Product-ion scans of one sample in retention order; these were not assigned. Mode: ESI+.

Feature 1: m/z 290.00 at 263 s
62.931 <999>
68.157 <240>
105.067 <590>
153.152 <204>

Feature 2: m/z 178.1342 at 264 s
44.050 <100>
56.046 <107>
70.066 <137>
85.074 <87>
96.079 <77>
108.079 <203>
136.097 <86>
137.111 <126>
159.090 <106>
178.135 <999>

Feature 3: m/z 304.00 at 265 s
57.068 <259>
58.066 <103>
91.055 <999>
92.055 <120>
102.095 <94>
232.165 <74>
232.241 <22>

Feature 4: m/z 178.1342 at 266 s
44.051 <180>
67.054 <43>
68.047 <50>
70.064 <113>
108.081 <75>
109.074 <33>
135.093 <139>
151.121 <33>
161.105 <83>
178.133 <999>

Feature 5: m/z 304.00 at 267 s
58.069 <611>
91.055 <999>
180.825 <72>
212.229 <618>

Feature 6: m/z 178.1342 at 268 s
44.052 <137>
56.048 <54>
70.066 <143>
108.081 <83>
123.093 <50>
135.091 <157>
137.107 <49>
161.108 <84>
176.118 <44>
178.133 <999>

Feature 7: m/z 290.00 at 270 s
88.022 <664>
121.914 <999>
121.963 <128>
216.161 <899>

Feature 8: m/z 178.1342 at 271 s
44.050 <151>
56.051 <46>
67.054 <60>
70.066 <99>
108.081 <97>
134.091 <41>
135.092 <196>
137.106 <53>
176.117 <43>
178.133 <999>

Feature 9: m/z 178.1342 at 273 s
44.051 <110>
56.051 <49>
70.065 <96>
108.082 <119>
134.093 <44>
135.091 <115>
137.108 <59>
161.106 <34>
176.119 <43>
178.134 <999>

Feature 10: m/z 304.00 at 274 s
57.069 <78>
58.069 <328>
91.053 <999>
91.109 <92>
212.235 <990>
291.275 <152>

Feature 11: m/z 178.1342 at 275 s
44.050 <140>
56.050 <51>
70.066 <88>
108.080 <118>
134.091 <43>
135.090 <132>
137.109 <50>
161.110 <32>
176.118 <45>
178.134 <999>

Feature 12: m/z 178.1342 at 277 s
44.051 <122>
56.050 <60>
70.065 <119>
71.061 <44>
108.080 <144>
135.092 <85>
137.107 <84>
161.104 <35>
176.119 <46>
178.133 <999>

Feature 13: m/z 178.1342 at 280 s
44.050 <136>
67.055 <49>
70.065 <87>
108.081 <102>
134.089 <43>
135.092 <162>
137.106 <65>
138.112 <35>
176.119 <61>
178.133 <999>

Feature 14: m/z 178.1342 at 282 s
44.052 <94>
56.050 <52>
68.050 <44>
70.067 <152>
108.081 <134>
135.091 <122>
137.107 <46>
149.107 <50>
176.118 <55>
178.133 <999>

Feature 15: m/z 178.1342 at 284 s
44.050 <157>
56.050 <91>
70.067 <91>
108.081 <100>
123.092 <50>
134.092 <39>
135.091 <192>
137.109 <98>
176.116 <80>
178.133 <999>

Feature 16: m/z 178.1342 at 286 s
44.050 <264>
56.050 <64>
70.066 <111>
80.050 <51>
108.080 <247>
123.091 <76>
135.090 <137>
137.107 <91>
176.118 <59>
178.134 <999>

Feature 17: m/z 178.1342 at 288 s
44.050 <49>
56.049 <61>
70.067 <141>
80.050 <44>
108.082 <113>
135.090 <67>
137.109 <62>
161.108 <49>
176.116 <56>
178.134 <999>

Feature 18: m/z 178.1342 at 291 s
44.051 <191>
70.066 <85>
109.073 <52>
118.063 <53>
133.074 <56>
134.093 <79>
135.087 <79>
137.106 <150>
176.116 <95>
178.134 <999>

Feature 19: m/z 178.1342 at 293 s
43.050 <60>
44.052 <273>
70.066 <75>
91.055 <50>
108.080 <69>
134.092 <39>
135.090 <210>
137.106 <61>
161.103 <93>
178.134 <999>

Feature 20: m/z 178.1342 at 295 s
44.050 <352>
58.067 <53>
70.065 <186>
106.064 <52>
110.079 <69>
125.107 <50>
135.090 <124>
137.110 <56>
161.102 <57>
178.135 <999>

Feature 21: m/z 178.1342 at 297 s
69.043 <98>
70.066 <197>
85.073 <84>
94.069 <72>
107.065 <135>
108.082 <122>
135.090 <152>
137.108 <96>
161.110 <85>
178.132 <999>

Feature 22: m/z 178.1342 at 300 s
42.033 <131>
44.051 <79>
96.076 <71>
117.056 <129>
122.076 <132>
133.066 <79>
135.087 <214>
146.094 <130>
176.113 <72>
178.133 <999>

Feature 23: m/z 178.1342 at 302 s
44.049 <656>
56.049 <416>
67.058 <739>
85.073 <519>
92.050 <364>
94.067 <431>
108.081 <999>
110.081 <556>
161.103 <392>
178.134 <931>

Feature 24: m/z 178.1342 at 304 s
42.032 <95>
91.050 <124>
106.057 <82>
108.087 <134>
122.095 <98>
123.087 <51>
135.090 <194>
137.099 <51>
148.093 <193>
178.134 <999>

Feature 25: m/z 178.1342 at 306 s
44.050 <279>
70.066 <75>
121.074 <125>
123.084 <103>
133.076 <120>
161.105 <22>
178.133 <999>

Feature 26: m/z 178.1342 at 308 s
44.051 <351>
70.067 <199>
71.075 <164>
121.079 <141>
133.081 <168>
137.104 <219>
138.103 <243>
178.135 <999>

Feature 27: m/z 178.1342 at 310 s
41.040 <155>
44.052 <657>
91.053 <289>
110.082 <98>
125.108 <59>
133.072 <181>
135.085 <331>
147.092 <125>
161.107 <180>
178.136 <999>

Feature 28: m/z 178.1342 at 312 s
44.051 <999>
70.068 <395>
71.058 <437>
108.080 <105>
135.093 <237>
137.118 <173>
149.864 <85>

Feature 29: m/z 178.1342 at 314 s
44.053 <545>
108.082 <447>
135.094 <209>
176.117 <249>
176.156 <57>
178.133 <999>

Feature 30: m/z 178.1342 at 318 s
56.049 <345>
56.074 <67>
91.050 <96>
135.088 <542>
178.136 <999>

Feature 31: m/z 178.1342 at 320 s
67.043 <115>
67.063 <42>
82.072 <222>
135.088 <109>
148.097 <378>
178.135 <999>

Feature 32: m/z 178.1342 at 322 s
71.074 <887>
135.093 <660>
149.097 <322>
159.095 <282>
176.115 <999>
176.188 <116>

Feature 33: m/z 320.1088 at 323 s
42.041 <524>
89.060 <999>
153.826 <54>
257.204 <143>
257.265 <44>

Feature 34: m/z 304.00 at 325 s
44.048 <453>
44.094 <55>
91.053 <347>
212.232 <999>
212.357 <79>

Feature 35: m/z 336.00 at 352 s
45.032 <999>
45.077 <59>
45.093 <73>
45.456 <50>
89.057 <117>
127.053 <330>

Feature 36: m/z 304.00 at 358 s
65.989 <26>
91.056 <999>
102.055 <268>
102.109 <33>
102.125 <27>

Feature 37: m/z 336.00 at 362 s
45.034 <555>
45.068 <66>
57.072 <999>
85.099 <446>
89.989 <117>
208.960 <94>

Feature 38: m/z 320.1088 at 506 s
71.083 <393>
89.059 <999>
105.033 <440>
107.068 <99>
156.045 <39>

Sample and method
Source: Colostethus imbricolus
MS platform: 6520 Quadrupole Time-of-Flight LC/MS
Study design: Skin extracts of the poison frog Colostethus imbricolus were analysed by LC-QTOF on an SB-CN column to test for tetrodotoxin (TTX) and its analogues, using a TTX standard as reference. Runs cover pooled skins, arm and leg sections of one frog, and TTX standards with two gradient methods.
Method: 20 min gradient
Material: skin
Project: Colostethus imbricolus - SBCN column
Accession: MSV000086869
